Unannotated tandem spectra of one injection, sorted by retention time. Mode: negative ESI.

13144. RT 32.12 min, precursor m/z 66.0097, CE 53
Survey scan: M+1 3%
Ion m/z | Relative intensity
66.0098 | 999
58.4819 | 12

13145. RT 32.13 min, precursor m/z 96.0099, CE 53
Ion m/z | Relative intensity
68.0143 | 999
50.0036 | 639
96.0104 | 339
86.7264 | 164
64.4901 | 150
67.2261 | 149
63.8512 | 149

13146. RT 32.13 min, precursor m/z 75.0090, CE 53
Ion m/z | Relative intensity
75.0091 | 999
58.9232 | 210
60.0159 | 208

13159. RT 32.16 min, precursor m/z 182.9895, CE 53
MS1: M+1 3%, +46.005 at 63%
Ion m/z | Relative intensity
68.9958 | 999
112.9871 | 266

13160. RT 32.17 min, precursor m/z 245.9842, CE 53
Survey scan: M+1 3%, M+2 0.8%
Ion m/z | Relative intensity
61.9883 | 999

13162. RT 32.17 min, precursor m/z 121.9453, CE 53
Ion m/z | Relative intensity
61.9884 | 999

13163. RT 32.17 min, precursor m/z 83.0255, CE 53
Ion m/z | Relative intensity
83.0256 | 999
62.7466 | 84
60.6727 | 77

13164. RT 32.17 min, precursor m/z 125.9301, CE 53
Ion m/z | Relative intensity
125.9307 | 999
65.9984 | 214
57.0520 | 203
105.1101 | 184
50.0355 | 168

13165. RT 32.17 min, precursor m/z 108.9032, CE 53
Ion m/z | Relative intensity
91.9911 | 999
62.6953 | 294
70.8859 | 278
51.7473 | 220

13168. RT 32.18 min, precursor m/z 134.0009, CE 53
Ion m/z | Relative intensity
107.0370 | 999
67.9959 | 580
127.9555 | 569
60.0740 | 535
62.9713 | 525

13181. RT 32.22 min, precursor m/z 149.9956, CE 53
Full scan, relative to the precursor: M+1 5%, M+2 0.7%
Ion m/z | Relative intensity
149.9956 | 999
106.0060 | 561
112.0962 | 223
63.1828 | 136

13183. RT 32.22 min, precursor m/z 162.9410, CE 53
Ion m/z | Relative intensity
61.9883 | 999
118.9936 | 30

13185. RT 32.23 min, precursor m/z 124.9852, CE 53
Ion m/z | Relative intensity
61.9884 | 999
96.9610 | 163
91.9924 | 35
51.9149 | 33

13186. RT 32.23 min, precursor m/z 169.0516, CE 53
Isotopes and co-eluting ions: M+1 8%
Ion m/z | Relative intensity
169.0514 | 999
67.9822 | 722
57.0345 | 714
123.0304 | 699
100.0299 | 679

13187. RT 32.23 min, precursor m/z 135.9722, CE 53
Ion m/z | Relative intensity
61.9883 | 999
135.9728 | 195
91.9895 | 79
80.9746 | 61
58.9694 | 51

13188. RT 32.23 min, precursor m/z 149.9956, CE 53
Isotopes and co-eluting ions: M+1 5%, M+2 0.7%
Ion m/z | Relative intensity
91.9917 | 999
91.2575 | 679
72.5527 | 620
114.6940 | 597
116.6541 | 572
70.4291 | 507
50.8021 | 482
52.3205 | 441

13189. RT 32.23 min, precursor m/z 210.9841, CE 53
Ion m/z | Relative intensity
68.9959 | 999
152.0062 | 987
175.4578 | 876
184.7189 | 810
80.2306 | 788
60.7201 | 679
54.6325 | 678

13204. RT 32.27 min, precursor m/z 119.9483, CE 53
Ion m/z | Relative intensity
61.9884 | 999

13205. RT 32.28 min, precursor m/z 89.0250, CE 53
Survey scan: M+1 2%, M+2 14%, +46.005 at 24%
Ion m/z | Relative intensity
89.0251 | 999
69.0084 | 82
78.1517 | 74
61.9287 | 68

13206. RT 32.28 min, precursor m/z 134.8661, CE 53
Ion m/z | Relative intensity
134.8670 | 999
92.0263 | 268
65.0147 | 134
91.9603 | 69
124.8446 | 67
72.9908 | 62

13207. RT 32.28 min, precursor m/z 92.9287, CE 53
Ion m/z | Relative intensity
65.0147 | 999
92.9291 | 622
65.9987 | 398
64.0068 | 294
86.0400 | 205
60.0362 | 194

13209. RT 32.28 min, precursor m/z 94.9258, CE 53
Ion m/z | Relative intensity
94.9260 | 999
89.0408 | 567
80.0504 | 485
59.9246 | 434

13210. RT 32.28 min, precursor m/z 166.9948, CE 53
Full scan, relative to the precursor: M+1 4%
Ion m/z | Relative intensity
68.9958 | 999
91.9889 | 192
91.9939 | 167
141.9544 | 136
120.1339 | 131
68.0552 | 118
59.0523 | 109

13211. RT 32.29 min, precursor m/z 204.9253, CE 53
Ion m/z | Relative intensity
61.9883 | 999
181.0282 | 96
167.4525 | 92
64.5061 | 88
54.4434 | 87
61.5468 | 74
51.6588 | 66

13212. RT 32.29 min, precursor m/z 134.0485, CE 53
Ion m/z | Relative intensity
134.0490 | 999
107.0376 | 888
86.2237 | 370
72.1352 | 364
56.6409 | 350
58.2598 | 342
52.1461 | 338
59.3037 | 316

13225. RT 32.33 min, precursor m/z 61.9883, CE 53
Ion m/z | Relative intensity
61.9883 | 999

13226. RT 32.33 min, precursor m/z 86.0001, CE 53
Ion m/z | Relative intensity
86.0002 | 999
65.6416 | 45
68.8619 | 45

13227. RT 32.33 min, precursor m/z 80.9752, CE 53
Ion m/z | Relative intensity
71.0970 | 999

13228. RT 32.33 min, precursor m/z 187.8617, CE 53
Ion m/z | Relative intensity
61.9884 | 999
141.8694 | 562
159.8797 | 410
182.8722 | 123
91.9902 | 123
90.0304 | 97
124.1208 | 97
59.9685 | 91
121.9195 | 86

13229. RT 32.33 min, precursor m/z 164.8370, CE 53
Ion m/z | Relative intensity
61.9886 | 999
91.9913 | 791
164.8379 | 645
118.8854 | 358

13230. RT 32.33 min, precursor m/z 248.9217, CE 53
Ion m/z | Relative intensity
99.9268 | 999
61.9884 | 335
245.6731 | 298
115.4450 | 261
209.5610 | 239
86.6423 | 220
76.5990 | 213
70.3427 | 203

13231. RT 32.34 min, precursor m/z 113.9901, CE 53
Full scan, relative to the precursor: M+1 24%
Ion m/z | Relative intensity
69.9994 | 999
68.9959 | 794
91.9916 | 296
60.2102 | 268
50.7517 | 262
54.4240 | 251

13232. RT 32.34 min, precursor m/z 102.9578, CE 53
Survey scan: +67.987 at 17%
Ion m/z | Relative intensity
61.9883 | 999
91.9917 | 869
64.6741 | 391
53.7695 | 344
55.4507 | 336

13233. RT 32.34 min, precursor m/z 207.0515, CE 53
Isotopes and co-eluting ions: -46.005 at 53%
Ion m/z | Relative intensity
61.9884 | 999
91.9886 | 422
174.1762 | 322
59.9672 | 284
119.0409 | 276
63.0749 | 265
113.0639 | 265
53.9161 | 259

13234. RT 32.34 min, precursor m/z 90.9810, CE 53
Ion m/z | Relative intensity
82.5833 | 999
87.4347 | 969
69.2174 | 851
63.6022 | 808
52.6430 | 723

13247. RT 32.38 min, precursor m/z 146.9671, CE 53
Ion m/z | Relative intensity
61.9883 | 999

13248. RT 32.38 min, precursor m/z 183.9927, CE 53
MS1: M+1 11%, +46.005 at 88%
Ion m/z | Relative intensity
68.9959 | 999
69.9992 | 524
113.9901 | 191
112.9872 | 87
139.1164 | 33
68.9560 | 31

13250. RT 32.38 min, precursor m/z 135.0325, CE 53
Ion m/z | Relative intensity
92.0261 | 999
135.0326 | 988
65.0146 | 774
91.9902 | 542
99.9271 | 446
90.0194 | 290
70.0173 | 283

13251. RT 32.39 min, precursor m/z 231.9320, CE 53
Ion m/z | Relative intensity
61.9883 | 999
91.9903 | 166
99.9269 | 113
93.0722 | 63
70.8804 | 49

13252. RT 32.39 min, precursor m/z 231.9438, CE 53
Ion m/z | Relative intensity
61.9884 | 999
99.9269 | 108
91.9904 | 101
220.1187 | 58
70.0714 | 55
146.9672 | 54
52.9011 | 50

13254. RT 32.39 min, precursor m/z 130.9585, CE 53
Ion m/z | Relative intensity
86.9408 | 999
92.1943 | 859
68.8646 | 811
59.4320 | 783
73.1962 | 769

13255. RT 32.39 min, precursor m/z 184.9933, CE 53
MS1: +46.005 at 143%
Ion m/z | Relative intensity
68.9957 | 999
91.9932 | 286
114.9911 | 151
124.0990 | 133

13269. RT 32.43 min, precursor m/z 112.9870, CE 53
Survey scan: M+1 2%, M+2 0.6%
Ion m/z | Relative intensity
68.9959 | 999
112.9870 | 36

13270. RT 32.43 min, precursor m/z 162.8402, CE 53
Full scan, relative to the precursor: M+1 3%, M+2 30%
Ion m/z | Relative intensity
61.9883 | 999
162.8408 | 216
91.9913 | 34

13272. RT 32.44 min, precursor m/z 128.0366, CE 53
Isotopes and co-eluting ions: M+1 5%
Ion m/z | Relative intensity
128.0366 | 999
91.9894 | 261
90.0154 | 139

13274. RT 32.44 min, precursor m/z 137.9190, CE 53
Ion m/z | Relative intensity
61.9883 | 999
78.9879 | 178
71.6728 | 160
87.0127 | 157
90.3213 | 155
58.1287 | 152
55.1577 | 149

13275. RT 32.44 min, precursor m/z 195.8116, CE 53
Ion m/z | Relative intensity
160.8434 | 999
61.9884 | 576
129.3189 | 575
91.9931 | 559
102.6968 | 517
86.7215 | 501
105.2009 | 470
121.3966 | 467
83.6459 | 378

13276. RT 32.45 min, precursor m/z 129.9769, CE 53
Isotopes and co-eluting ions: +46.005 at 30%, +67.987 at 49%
Ion m/z | Relative intensity
61.9884 | 999
61.9913 | 137
101.9167 | 108
93.0875 | 103

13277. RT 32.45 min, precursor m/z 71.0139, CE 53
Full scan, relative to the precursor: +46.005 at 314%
Ion m/z | Relative intensity
71.0140 | 999
66.1187 | 114

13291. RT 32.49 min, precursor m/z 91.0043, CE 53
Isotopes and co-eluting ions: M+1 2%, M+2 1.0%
Ion m/z | Relative intensity
67.8244 | 999
55.9192 | 868
73.4097 | 848
50.5119 | 824
58.5762 | 801

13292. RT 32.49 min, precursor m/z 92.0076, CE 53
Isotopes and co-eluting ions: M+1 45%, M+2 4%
Ion m/z | Relative intensity
76.1124 | 999
85.7257 | 985
64.0456 | 969
73.4128 | 904
67.8851 | 885

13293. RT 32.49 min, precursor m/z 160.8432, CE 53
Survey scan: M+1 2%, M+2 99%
Ion m/z | Relative intensity
160.8435 | 999
84.7845 | 139
53.5971 | 109
54.6628 | 106

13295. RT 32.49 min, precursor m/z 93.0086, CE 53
Ion m/z | Relative intensity
93.0103 | 999
65.0145 | 749
64.0070 | 282
65.9987 | 282
77.9209 | 125

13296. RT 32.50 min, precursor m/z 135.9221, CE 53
Ion m/z | Relative intensity
61.9883 | 999
91.9934 | 78
91.9887 | 77

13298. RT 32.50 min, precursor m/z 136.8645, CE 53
Ion m/z | Relative intensity
136.8642 | 999
91.9932 | 340
65.9986 | 283
107.8645 | 207
113.0517 | 202

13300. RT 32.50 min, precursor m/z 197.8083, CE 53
Ion m/z | Relative intensity
61.9883 | 999
162.8407 | 626
68.9958 | 459
91.9920 | 406
160.8422 | 345
176.1131 | 304
152.9737 | 293
94.0642 | 290
130.1531 | 279
82.0801 | 263
96.9855 | 257
75.1088 | 256

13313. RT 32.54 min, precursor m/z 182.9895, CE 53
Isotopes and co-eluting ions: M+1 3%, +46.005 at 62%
Ion m/z | Relative intensity
68.9958 | 999
112.9870 | 256

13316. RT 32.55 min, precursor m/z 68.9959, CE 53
Ion m/z | Relative intensity
53.5651 | 999
53.8175 | 835
53.5676 | 702
56.5360 | 664

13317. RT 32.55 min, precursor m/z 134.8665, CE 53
Ion m/z | Relative intensity
134.8668 | 999
92.0262 | 287
99.9269 | 113
65.0147 | 107
93.1234 | 80

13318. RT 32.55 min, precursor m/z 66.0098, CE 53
Ion m/z | Relative intensity
66.0098 | 999
51.1944 | 13
52.5840 | 12
56.9086 | 12
59.3418 | 11

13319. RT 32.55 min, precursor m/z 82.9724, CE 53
Ion m/z | Relative intensity
65.7586 | 999
51.6377 | 824
53.4492 | 795
51.0828 | 757

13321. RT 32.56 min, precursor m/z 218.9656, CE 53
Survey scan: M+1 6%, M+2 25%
Ion m/z | Relative intensity
68.9959 | 999
112.9869 | 302
61.9885 | 198
91.9905 | 139
51.0021 | 137
89.8741 | 131
93.0637 | 124

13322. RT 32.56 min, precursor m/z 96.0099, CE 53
Ion m/z | Relative intensity
68.0142 | 999
50.0034 | 806
96.0100 | 398
66.2523 | 134

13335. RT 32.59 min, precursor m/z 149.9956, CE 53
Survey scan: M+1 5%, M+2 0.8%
Ion m/z | Relative intensity
149.9958 | 999
106.0060 | 594
91.9897 | 262
111.9746 | 227
81.9698 | 188
73.0245 | 175

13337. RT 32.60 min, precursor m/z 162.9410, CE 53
Ion m/z | Relative intensity
61.9883 | 999
118.9941 | 34

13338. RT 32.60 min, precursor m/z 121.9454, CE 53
Ion m/z | Relative intensity
61.9883 | 999
91.9905 | 34
116.8306 | 32
108.7482 | 31
110.8310 | 31

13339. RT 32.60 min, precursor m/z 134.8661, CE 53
Ion m/z | Relative intensity
134.8666 | 999
92.0262 | 205
99.9272 | 62
111.8509 | 59
66.0100 | 57
53.9496 | 55

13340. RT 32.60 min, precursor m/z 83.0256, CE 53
Ion m/z | Relative intensity
83.0256 | 999
80.1781 | 98
63.5139 | 76
80.1599 | 76
53.6098 | 70

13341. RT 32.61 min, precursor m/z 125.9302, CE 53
Ion m/z | Relative intensity
125.9302 | 999
91.9936 | 574
91.9886 | 549
70.3356 | 250
53.1426 | 250
59.5963 | 223
53.2530 | 215
62.2802 | 207

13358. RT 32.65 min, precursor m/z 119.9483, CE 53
Ion m/z | Relative intensity
61.9883 | 999

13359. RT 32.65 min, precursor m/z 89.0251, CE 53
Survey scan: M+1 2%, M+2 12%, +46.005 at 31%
Ion m/z | Relative intensity
89.0251 | 999
71.1534 | 95
70.8819 | 92
53.2041 | 83
85.2372 | 83
74.2457 | 82
60.7849 | 77
54.4944 | 69

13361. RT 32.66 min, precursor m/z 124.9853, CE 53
Ion m/z | Relative intensity
61.9884 | 999
96.9611 | 145
91.9888 | 45
102.0890 | 31

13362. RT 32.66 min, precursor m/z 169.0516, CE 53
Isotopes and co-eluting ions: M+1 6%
Ion m/z | Relative intensity
83.0145 | 999
169.0517 | 826
91.9893 | 746
63.9603 | 587

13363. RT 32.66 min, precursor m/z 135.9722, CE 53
Ion m/z | Relative intensity
61.9883 | 999
135.9726 | 216
91.9916 | 88
115.8710 | 60

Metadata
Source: Mus musculus
Mass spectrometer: Thermo Q Exactive Orbitrap
Study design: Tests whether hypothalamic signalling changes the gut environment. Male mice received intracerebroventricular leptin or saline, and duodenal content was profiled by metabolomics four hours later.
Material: duodenum intestinal content
Time: 4 h after injection
Dose: 3 µg per mouse
Treatment: intracerebroventricular leptin
This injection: sample source: Intestinal content
Project: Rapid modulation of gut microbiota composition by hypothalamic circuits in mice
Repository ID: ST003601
